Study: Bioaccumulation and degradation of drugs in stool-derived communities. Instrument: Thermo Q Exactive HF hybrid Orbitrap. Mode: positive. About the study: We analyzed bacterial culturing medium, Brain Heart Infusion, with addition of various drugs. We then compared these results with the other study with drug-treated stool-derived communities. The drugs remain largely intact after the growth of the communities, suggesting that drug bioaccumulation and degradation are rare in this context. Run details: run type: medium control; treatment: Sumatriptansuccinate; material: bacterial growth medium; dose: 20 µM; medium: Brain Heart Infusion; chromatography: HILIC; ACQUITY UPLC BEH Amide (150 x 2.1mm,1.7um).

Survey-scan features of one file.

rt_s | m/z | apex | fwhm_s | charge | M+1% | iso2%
159 | 114.1028 | 4.7e5 | 4 | - | - | -
159 | 308.1608 | 4.6e5 | 2 | - | - | -
159 | 320.1244 | 4.4e5 | 2 | - | - | -
159 | 465.2018 | 4.3e5 | 2 | - | - | -
159 | 107.0611 | 4.1e5 | 2 | - | - | -
159 | 168.5850 | 4.0e5 | 2 | - | - | -
159 | 143.1180 | 3.7e5 | 2 | - | - | -
159 | 513.3401 | 3.6e5 | 2 | - | - | -
159 | 107.0633 | 3.5e5 | 2 | - | - | -
159 | 239.1027 | 4.0e6 | 3 | 1 | 16 | -
159 | 130.0864 | 3.2e6 | 2 | - | - | -
159 | 112.0760 | 2.4e6 | 2 | - | - | -
159 | 158.0813 | 1.9e6 | 2 | - | - | -
159 | 528.2659 | 1.9e6 | 2 | 1 | 37 | -
159 | 347.1563 | 1.6e6 | 2 | - | - | -
159 | 84.0812 | 1.4e6 | 3 | - | - | -
159 | 391.2311 | 1.4e6 | 2 | - | - | -
159 | 559.3214 | 1.3e6 | 2 | - | - | -
159 | 300.1667 | 9.2e5 | 2 | - | - | -
159 | 445.2300 | 8.1e5 | 3 | - | - | -
159 | 318.1299 | 7.0e5 | 2 | - | - | -
159 | 435.2456 | 6.6e5 | 2 | - | - | -
159 | 314.1713 | 6.2e5 | 5 | - | - | -
159 | 547.2512 | 5.6e5 | 2 | - | - | -
159 | 350.1743 | 5.1e5 | 2 | - | - | -
159 | 269.1244 | 4.8e5 | 7 | - | - | -
159 | 315.1554 | 4.6e5 | 8 | - | - | -
159 | 177.0885 | 4.6e5 | 2 | - | - | -
159 | 272.1714 | 4.4e5 | 3 | - | - | -
159 | 65.0405 | 4.2e5 | 3 | - | - | -
159 | 220.1181 | 3.5e5 | 3 | - | - | -
160 | 331.1978 | 4.6e6 | 2 | 1 | 18 | -
160 | 133.0740 | 1.9e6 | 2 | - | - | -
160 | 436.2166 | 1.7e6 | 6 | - | - | -
160 | 350.1381 | 1.2e6 | 2 | - | - | -
160 | 852.4983 | 1.1e6 | 2 | - | - | -
160 | 254.1863 | 9.9e5 | 2 | - | - | -
160 | 334.1976 | 9.7e5 | 2 | - | - | -
160 | 164.0919 | 8.2e5 | 4 | - | - | -
160 | 433.2293 | 7.3e5 | 2 | - | - | -
160 | 114.0664 | 7.2e5 | 4 | - | - | -
160 | 265.0587 | 6.2e5 | 2 | - | - | -
160 | 110.0604 | 4.2e5 | 3 | - | - | -
160 | 159.1129 | 4.2e5 | 2 | - | - | -
160 | 310.6693 | 4.0e5 | 4 | - | - | -
160 | 129.0551 | 3.8e5 | 4 | - | - | -
160 | 359.2655 | 4.4e6 | 3 | 1 | 21 | -
160 | 198.0875 | 3.9e6 | 2 | - | - | -
160 | 248.1324 | 3.6e6 | 3 | - | - | -
160 | 90.0582 | 3.5e6 | 2 | - | - | -
160 | 90.0714 | 2.6e6 | 2 | - | - | -
160 | 92.0596 | 2.0e6 | 2 | - | - | -
160 | 619.3279 | 1.9e6 | 5 | 1 | 36 | -
160 | 465.2823 | 1.7e6 | 3 | 1 | 24 | -
160 | 458.2612 | 1.7e6 | 2 | - | - | -
160 | 264.1015 | 1.7e6 | 2 | - | - | -
160 | 401.2032 | 1.4e6 | 3 | - | - | -
160 | 90.0407 | 1.2e6 | 2 | - | - | -
160 | 90.0597 | 1.2e6 | 2 | - | - | -
160 | 131.0817 | 1.1e6 | 2 | - | - | -
160 | 374.1382 | 1.0e6 | 2 | - | - | -
160 | 266.1863 | 9.7e5 | 2 | - | - | -
160 | 340.1498 | 8.4e5 | 3 | - | - | -
160 | 531.2774 | 7.9e5 | 3 | - | - | -
160 | 342.2139 | 7.7e5 | 3 | - | - | -
160 | 255.1453 | 6.7e5 | 2 | - | - | -
160 | 412.2195 | 6.6e5 | 2 | - | - | -
160 | 254.1115 | 6.2e5 | 2 | - | - | -
160 | 458.3089 | 6.1e5 | 7 | - | - | -
160 | 474.2562 | 5.8e5 | 10 | - | - | -
160 | 215.1026 | 5.7e5 | 5 | - | - | -
160 | 407.2656 | 5.7e5 | 4 | - | - | -
160 | 111.0443 | 5.5e5 | 2 | - | - | -
160 | 773.4308 | 5.5e5 | 2 | - | - | -
160 | 590.3029 | 5.1e5 | 2 | - | - | -
160 | 423.2351 | 4.9e5 | 2 | - | - | -
160 | 498.3401 | 4.4e5 | 2 | - | - | -
160 | 444.3182 | 3.5e5 | 5 | - | - | -
160 | 388.2196 | 3.4e5 | 3 | - | - | -
161 | 373.2811 | 3.4e6 | 4 | - | - | -
161 | 527.2466 | 2.9e6 | 2 | - | - | -
161 | 281.1133 | 2.7e6 | 2 | 1 | 17 | -
161 | 279.1012 | 2.4e6 | 2 | - | - | -
161 | 562.2546 | 1.8e6 | 3 | - | - | -
161 | 262.1286 | 1.5e6 | 4 | - | - | -
161 | 230.1140 | 1.3e6 | 2 | - | - | -
161 | 366.1641 | 1.2e6 | 3 | - | - | -
161 | 488.2718 | 9.7e5 | 4 | - | - | -
161 | 195.1129 | 8.3e5 | 2 | - | - | -
161 | 388.2078 | 7.4e5 | 4 | - | - | -
161 | 687.3559 | 7.2e5 | 2 | - | - | -
161 | 275.1239 | 7.0e5 | 2 | - | - | -
161 | 464.2143 | 5.2e5 | 3 | - | - | -
161 | 549.2282 | 5.1e5 | 2 | - | - | -
161 | 266.1600 | 5.0e5 | 2 | - | - | -
161 | 431.2295 | 4.2e5 | 3 | - | - | -
161 | 123.0555 | 3.6e5 | 16 | - | - | -
161 | 244.1294 | 4.4e6 | 4 | 1 | 12 | -
161 | 306.1661 | 3.6e6 | 3 | 1 | 14 | -
161 | 157.0609 | 1.7e6 | 3 | - | - | -
161 | 546.2769 | 1.2e6 | 2 | - | - | -
161 | 382.2451 | 1.0e6 | 2 | - | - | -
161 | 527.2818 | 9.3e5 | 4 | - | - | -
161 | 388.1354 | 9.2e5 | 2 | - | - | -
161 | 325.1492 | 8.4e5 | 3 | - | - | -
161 | 333.1406 | 7.7e5 | 2 | - | - | -
161 | 589.3198 | 6.7e5 | 2 | - | - | -
161 | 511.2879 | 4.1e5 | 2 | - | - | -
161 | 559.3084 | 4.0e5 | 2 | - | - | -
161 | 233.1499 | 1.8e6 | 3 | - | - | -
161 | 277.1397 | 1.6e6 | 5 | - | - | -
161 | 280.2021 | 1.5e6 | 2 | 1 | 19 | -
161 | 268.1270 | 1.5e6 | 3 | - | - | -
161 | 133.0609 | 8.9e5 | 3 | - | - | -
161 | 276.1380 | 8.9e5 | 2 | - | - | -
161 | 565.2619 | 5.9e5 | 3 | - | - | -
161 | 491.2831 | 5.8e5 | 2 | - | - | -
161 | 563.3030 | 4.8e5 | 4 | - | - | -
161 | 459.2446 | 4.7e5 | 2 | - | - | -
161 | 61.5356 | 4.7e5 | 3 | - | - | -
161 | 61.5366 | 3.6e5 | 2 | - | - | -
161 | 857.4260 | 3.5e5 | 2 | - | - | -
161 | 372.1883 | 3.3e5 | 3 | - | - | -
162 | 437.2032 | 4.4e6 | 3 | 1 | 22 | -
162 | 497.2722 | 3.9e6 | 2 | 1 | 27 | -
162 | 290.1712 | 3.7e6 | 2 | 1 | 14 | -
162 | 528.2303 | 2.8e6 | 2 | 1 | 24 | -
162 | 423.1979 | 2.0e6 | 3 | 1 | 23 | -
162 | 271.1290 | 1.6e6 | 2 | - | - | -
162 | 118.0614 | 1.6e6 | 2 | - | - | -
162 | 374.2033 | 1.5e6 | 2 | - | - | -
162 | 530.2953 | 7.6e5 | 2 | - | - | -
162 | 270.1583 | 7.3e5 | 2 | - | - | -
162 | 199.1078 | 6.3e5 | 2 | - | - | -
162 | 391.2190 | 6.1e5 | 3 | - | - | -
162 | 460.2400 | 6.0e5 | 4 | - | - | -
162 | 67.2906 | 5.9e5 | 3 | - | - | -
162 | 508.2395 | 5.7e5 | 3 | - | - | -
162 | 492.2668 | 5.6e5 | 4 | - | - | -
162 | 524.2473 | 4.9e5 | 2 | - | - | -
162 | 376.1911 | 4.1e5 | 2 | - | - | -
162 | 459.1857 | 3.9e5 | 2 | - | - | -
162 | 367.1975 | 3.8e5 | 3 | - | - | -
162 | 83.0608 | 2.5e6 | 2 | - | - | -
162 | 635.2834 | 1.2e6 | 4 | - | - | -
162 | 244.1657 | 1.0e6 | 2 | - | - | -
162 | 328.1981 | 9.8e5 | 2 | - | - | -
162 | 363.1513 | 9.7e5 | 2 | - | - | -
162 | 418.2296 | 8.0e5 | 4 | - | - | -
162 | 67.2895 | 7.8e5 | 2 | - | - | -
162 | 415.2188 | 7.0e5 | 6 | - | - | -
162 | 360.1876 | 6.3e5 | 2 | - | - | -
162 | 462.2561 | 6.2e5 | 2 | - | - | -
162 | 385.2083 | 6.1e5 | 4 | - | - | -
162 | 485.2723 | 6.1e5 | 6 | - | - | -
162 | 338.1462 | 5.8e5 | 2 | - | - | -
162 | 425.2510 | 5.6e5 | 4 | - | - | -
162 | 212.1031 | 5.6e5 | 9 | - | - | -
162 | 432.2457 | 5.6e5 | 6 | - | - | -
162 | 336.1795 | 5.5e5 | 2 | - | - | -
162 | 249.1341 | 5.2e5 | 4 | - | - | -
162 | 125.0711 | 4.9e5 | 23 | - | - | -
162 | 503.2825 | 4.3e5 | 2 | - | - | -
162 | 777.3745 | 3.8e5 | 2 | - | - | -
162 | 337.1998 | 3.6e5 | 2 | - | - | -
162 | 61.7816 | 3.5e5 | 5 | - | - | -
162 | 337.1494 | 3.4e5 | 3 | - | - | -
163 | 306.0487 | 4.6e6 | 2 | 1 | 10 | -
163 | 315.1663 | 3.7e6 | 2 | - | - | -
163 | 755.3937 | 3.5e6 | 2 | 1 | 36 | 12
163 | 214.1186 | 2.0e6 | 2 | - | - | -
163 | 278.1166 | 1.8e6 | 2 | - | - | -
163 | 362.1922 | 1.6e6 | 4 | - | - | -
163 | 84.0448 | 1.5e6 | 3 | - | - | -
163 | 121.0627 | 1.2e6 | 2 | - | - | -
163 | 646.3413 | 1.1e6 | 2 | - | - | -
163 | 344.1345 | 7.5e5 | 4 | - | - | -
163 | 206.1024 | 5.1e5 | 2 | - | - | -
163 | 251.1140 | 4.6e5 | 3 | - | - | -
163 | 330.1661 | 4.5e5 | 4 | - | - | -
163 | 775.3970 | 4.4e5 | 2 | - | - | -
163 | 399.2237 | 4.2e5 | 2 | - | - | -
163 | 210.0433 | 3.9e5 | 3 | - | - | -
163 | 448.2403 | 3.7e5 | 3 | - | - | -
163 | 369.1759 | 3.7e5 | 3 | - | - | -
163 | 493.2505 | 3.5e5 | 2 | - | - | -
163 | 70.0352 | 3.3e5 | 2 | - | - | -
163 | 466.2275 | 3.8e6 | 3 | 1 | 20 | -
163 | 184.0717 | 2.8e6 | 2 | - | - | -
163 | 311.1238 | 1.5e6 | 2 | - | - | -
163 | 333.1768 | 1.5e6 | 5 | - | - | -
163 | 288.1554 | 1.2e6 | 2 | - | - | -
163 | 373.2558 | 1.2e6 | 2 | - | - | -
163 | 368.2300 | 1.1e6 | 2 | - | - | -
163 | 506.2344 | 9.2e5 | 3 | - | - | -
163 | 419.2141 | 8.9e5 | 3 | - | - | -
163 | 297.1082 | 8.8e5 | 2 | - | - | -
163 | 513.3396 | 8.7e5 | 2 | - | - | -
163 | 170.1652 | 8.5e5 | 2 | - | - | -
163 | 879.4565 | 8.2e5 | 2 | 1 | 67 | -
